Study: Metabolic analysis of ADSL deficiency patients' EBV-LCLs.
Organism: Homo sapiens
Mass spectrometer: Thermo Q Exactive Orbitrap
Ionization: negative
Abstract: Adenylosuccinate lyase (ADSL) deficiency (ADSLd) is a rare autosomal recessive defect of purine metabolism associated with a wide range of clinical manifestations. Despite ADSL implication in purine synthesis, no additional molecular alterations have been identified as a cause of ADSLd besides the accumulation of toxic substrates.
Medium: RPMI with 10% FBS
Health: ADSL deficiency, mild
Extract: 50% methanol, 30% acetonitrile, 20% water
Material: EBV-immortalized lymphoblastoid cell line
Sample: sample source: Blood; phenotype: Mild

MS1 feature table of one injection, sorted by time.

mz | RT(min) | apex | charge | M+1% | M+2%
207.103 | 2.36 | 1.3e5 | - | - | -
312.012 | 2.36 | 9.4e4 | - | - | -
268.740 | 2.36 | 8.7e4 | - | - | -
295.228 | 2.36 | 6.7e4 | - | - | -
194.906 | 2.38 | 4.6e5 | - | - | -
122.968 | 2.38 | 2.2e5 | - | - | -
206.950 | 2.38 | 1.5e5 | - | - | -
195.906 | 2.38 | 1.3e5 | - | - | -
176.976 | 2.38 | 6.5e4 | - | - | -
312.915 | 2.40 | 1.1e5 | - | - | -
146.966 | 2.40 | 6.5e4 | - | - | -
80.012 | 2.43 | 4.7e5 | - | - | -
184.968 | 2.43 | 3.1e5 | - | - | -
180.067 | 2.43 | 9.5e4 | - | - | -
139.023 | 2.43 | 9.0e4 | - | - | -
230.986 | 2.43 | 8.5e4 | - | - | -
219.144 | 2.43 | 5.9e4 | - | - | -
75.016 | 2.45 | 5.8e5 | - | - | -
75.003 | 2.45 | 4.3e5 | - | - | -
125.900 | 2.45 | 2.6e5 | - | - | -
219.186 | 2.45 | 1.3e5 | - | - | -
117.929 | 2.45 | 1.2e5 | - | - | -
75.027 | 2.45 | 9.2e4 | - | - | -
266.741 | 2.47 | 7.1e4 | - | - | -
235.121 | 2.47 | 6.1e4 | - | - | -
75.011 | 2.49 | 4.9e5 | 1 | 11 | -
74.991 | 2.49 | 1.9e5 | - | - | -
135.971 | 2.49 | 1.2e5 | - | - | -
108.022 | 2.49 | 1.0e5 | - | - | -
72.009 | 2.49 | 7.8e4 | - | - | -
673.482 | 2.49 | 7.1e4 | - | - | -
371.066 | 2.49 | 5.3e4 | - | - | -
183.139 | 2.49 | 5.2e4 | - | - | -
133.066 | 2.49 | 5.2e4 | - | - | -
76.970 | 2.51 | 3.4e5 | - | - | -
166.957 | 2.51 | 2.3e5 | - | - | -
337.907 | 2.51 | 1.3e5 | - | - | -
140.978 | 2.51 | 1.2e5 | - | - | -
221.150 | 2.51 | 1.0e5 | - | - | -
253.145 | 2.51 | 7.3e4 | - | - | -
99.020 | 2.51 | 5.5e4 | - | - | -
134.973 | 2.51 | 4.9e4 | - | - | -
307.167 | 2.53 | 2.1e5 | - | - | -
262.145 | 2.53 | 1.9e5 | - | - | -
110.000 | 2.53 | 1.4e5 | - | - | -
219.164 | 2.53 | 1.3e5 | - | - | -
277.145 | 2.53 | 1.2e5 | - | - | -
223.028 | 2.53 | 9.6e4 | - | - | -
210.114 | 2.53 | 7.7e4 | - | - | -
188.952 | 2.53 | 7.3e4 | - | - | -
269.249 | 2.53 | 7.0e4 | - | - | -
311.223 | 2.53 | 6.7e4 | - | - | -
258.782 | 2.53 | 6.6e4 | - | - | -
750.545 | 2.53 | 5.9e4 | - | - | -
167.035 | 2.53 | 5.9e4 | - | - | -
129.019 | 2.55 | 6.8e5 | - | - | -
238.109 | 2.55 | 5.5e5 | 1 | 12 | -
141.067 | 2.55 | 5.4e5 | - | - | -
116.935 | 2.55 | 4.8e5 | - | - | -
212.835 | 2.55 | 4.7e5 | - | - | -
214.833 | 2.55 | 4.6e5 | 1 | 14 | 34
132.929 | 2.55 | 4.3e5 | - | - | -
248.080 | 2.55 | 4.1e5 | - | - | -
260.129 | 2.55 | 3.0e5 | - | - | -
763.562 | 2.55 | 3.0e5 | 1 | 37 | -
242.176 | 2.55 | 2.9e5 | - | - | -
152.072 | 2.55 | 2.8e5 | - | - | -
164.083 | 2.55 | 2.5e5 | - | - | -
279.233 | 2.55 | 2.1e5 | - | - | -
110.025 | 2.55 | 1.8e5 | - | - | -
381.204 | 2.55 | 1.8e5 | - | - | -
203.869 | 2.55 | 1.7e5 | - | - | -
386.183 | 2.55 | 1.5e5 | - | - | -
860.612 | 2.55 | 1.2e5 | - | - | -
330.172 | 2.55 | 1.1e5 | - | - | -
325.156 | 2.55 | 1.1e5 | - | - | -
193.051 | 2.55 | 1.1e5 | - | - | -
252.136 | 2.55 | 9.9e4 | - | - | -
219.114 | 2.55 | 8.4e4 | - | - | -
146.926 | 2.55 | 8.1e4 | - | - | -
328.156 | 2.55 | 8.0e4 | - | - | -
163.077 | 2.55 | 7.3e4 | - | - | -
157.051 | 2.57 | 7.1e5 | - | - | -
115.040 | 2.57 | 5.8e5 | - | - | -
241.073 | 2.57 | 4.8e5 | - | - | -
171.066 | 2.57 | 4.8e5 | - | - | -
436.284 | 2.57 | 4.4e5 | - | - | -
199.061 | 2.57 | 4.4e5 | - | - | -
556.326 | 2.57 | 4.3e5 | - | - | -
213.077 | 2.57 | 3.9e5 | - | - | -
584.358 | 2.57 | 3.3e5 | - | - | -
464.315 | 2.57 | 2.9e5 | - | - | -
159.066 | 2.57 | 2.8e5 | - | - | -
452.279 | 2.57 | 2.5e5 | - | - | -
223.109 | 2.57 | 2.4e5 | - | - | -
155.071 | 2.57 | 2.4e5 | - | - | -
227.093 | 2.57 | 2.4e5 | - | - | -
211.061 | 2.57 | 2.3e5 | - | - | -
269.103 | 2.57 | 2.2e5 | - | - | -
131.071 | 2.57 | 2.1e5 | - | - | -
478.295 | 2.57 | 2.1e5 | - | - | -
199.098 | 2.57 | 1.9e5 | - | - | -
397.199 | 2.57 | 1.8e5 | - | - | -
257.103 | 2.57 | 1.7e5 | - | - | -
299.151 | 2.57 | 1.7e5 | - | - | -
224.093 | 2.57 | 1.7e5 | - | - | -
313.130 | 2.57 | 1.6e5 | - | - | -
183.078 | 2.57 | 1.6e5 | - | - | -
297.135 | 2.57 | 1.5e5 | - | - | -
271.119 | 2.57 | 1.5e5 | - | - | -
225.077 | 2.57 | 1.5e5 | - | - | -
283.119 | 2.57 | 1.4e5 | - | - | -
125.061 | 2.57 | 1.4e5 | - | - | -
229.109 | 2.57 | 1.4e5 | - | - | -
241.108 | 2.57 | 1.3e5 | - | - | -
239.093 | 2.57 | 1.3e5 | - | - | -
197.082 | 2.57 | 1.3e5 | - | - | -
183.066 | 2.57 | 1.3e5 | - | - | -
269.140 | 2.57 | 1.3e5 | - | - | -
141.056 | 2.57 | 1.3e5 | - | - | -
255.088 | 2.57 | 1.2e5 | - | - | -
238.122 | 2.57 | 1.2e5 | - | - | -
165.056 | 2.57 | 1.2e5 | - | - | -
299.114 | 2.57 | 1.2e5 | - | - | -
183.103 | 2.57 | 1.2e5 | - | - | -
255.124 | 2.57 | 1.2e5 | - | - | -
287.114 | 2.57 | 1.1e5 | - | - | -
149.061 | 2.57 | 1.1e5 | - | - | -
152.986 | 2.57 | 1.1e5 | - | - | -
351.146 | 2.57 | 1.1e5 | - | - | -
295.119 | 2.57 | 1.1e5 | - | - | -
153.092 | 2.57 | 1.1e5 | - | - | -
283.155 | 2.57 | 1.0e5 | - | - | -
317.125 | 2.57 | 1.0e5 | - | - | -
211.098 | 2.57 | 1.0e5 | - | - | -
301.130 | 2.57 | 1.0e5 | - | - | -
139.040 | 2.57 | 1.0e5 | - | - | -
209.082 | 2.57 | 9.9e4 | - | - | -
365.161 | 2.57 | 9.8e4 | - | - | -
281.140 | 2.57 | 9.7e4 | - | - | -
253.108 | 2.57 | 9.6e4 | - | - | -
193.087 | 2.57 | 9.6e4 | - | - | -
300.120 | 2.57 | 9.5e4 | - | - | -
167.071 | 2.57 | 9.4e4 | - | - | -
254.104 | 2.57 | 9.4e4 | - | - | -
213.113 | 2.57 | 9.1e4 | - | - | -
285.135 | 2.57 | 9.1e4 | - | - | -
214.071 | 2.57 | 9.0e4 | - | - | -
109.030 | 2.57 | 9.0e4 | - | - | -
181.087 | 2.57 | 8.7e4 | - | - | -
151.076 | 2.57 | 7.5e4 | - | - | -
219.209 | 2.57 | 7.2e4 | - | - | -
349.166 | 2.57 | 6.9e4 | - | - | -
149.024 | 2.57 | 6.7e4 | - | - | -
108.046 | 2.57 | 6.4e4 | - | - | -
213.150 | 2.57 | 5.7e4 | - | - | -
111.009 | 2.57 | 5.5e4 | - | - | -
143.071 | 2.59 | 6.3e5 | - | - | -
599.321 | 2.59 | 5.3e5 | - | - | -
143.035 | 2.59 | 5.2e5 | - | - | -
99.057 | 2.59 | 5.0e5 | - | - | -
156.067 | 2.59 | 4.9e5 | - | - | -
188.093 | 2.59 | 4.8e5 | - | - | -
231.087 | 2.59 | 4.3e5 | - | - | -
187.061 | 2.59 | 4.3e5 | - | - | -
123.057 | 2.59 | 4.1e5 | - | - | -
177.023 | 2.59 | 4.0e5 | - | - | -
226.552 | 2.59 | 3.9e5 | - | - | -
127.040 | 2.59 | 3.8e5 | - | - | -
125.900 | 2.59 | 3.6e5 | - | - | -
245.103 | 2.59 | 3.5e5 | - | - | -
145.051 | 2.59 | 3.3e5 | - | - | -
201.077 | 2.59 | 3.0e5 | - | - | -
170.082 | 2.59 | 3.0e5 | - | - | -
158.082 | 2.59 | 3.0e5 | - | - | -
226.109 | 2.59 | 2.9e5 | - | - | -
215.093 | 2.59 | 2.9e5 | - | - | -
217.072 | 2.59 | 2.9e5 | - | - | -
146.908 | 2.59 | 2.8e5 | - | - | -
99.009 | 2.59 | 2.6e5 | - | - | -
243.087 | 2.59 | 2.4e5 | - | - | -
227.104 | 2.59 | 2.3e5 | - | - | -
142.051 | 2.59 | 2.2e5 | - | - | -
185.046 | 2.59 | 2.1e5 | - | - | -
203.056 | 2.59 | 2.1e5 | - | - | -
229.072 | 2.59 | 2.1e5 | - | - | -
174.077 | 2.59 | 2.1e5 | - | - | -
131.035 | 2.59 | 2.0e5 | - | - | -
159.030 | 2.59 | 1.9e5 | - | - | -
481.247 | 2.59 | 1.9e5 | - | - | -
184.062 | 2.59 | 1.9e5 | - | - | -
144.046 | 2.59 | 1.8e5 | - | - | -
133.087 | 2.59 | 1.8e5 | - | - | -
111.045 | 2.59 | 1.7e5 | - | - | -
247.119 | 2.59 | 1.7e5 | - | - | -
267.124 | 2.59 | 1.7e5 | - | - | -
127.897 | 2.59 | 1.6e5 | - | - | -
147.066 | 2.59 | 1.6e5 | - | - | -
612.369 | 2.59 | 1.5e5 | 2 | 52 | -
159.103 | 2.59 | 1.5e5 | - | - | -
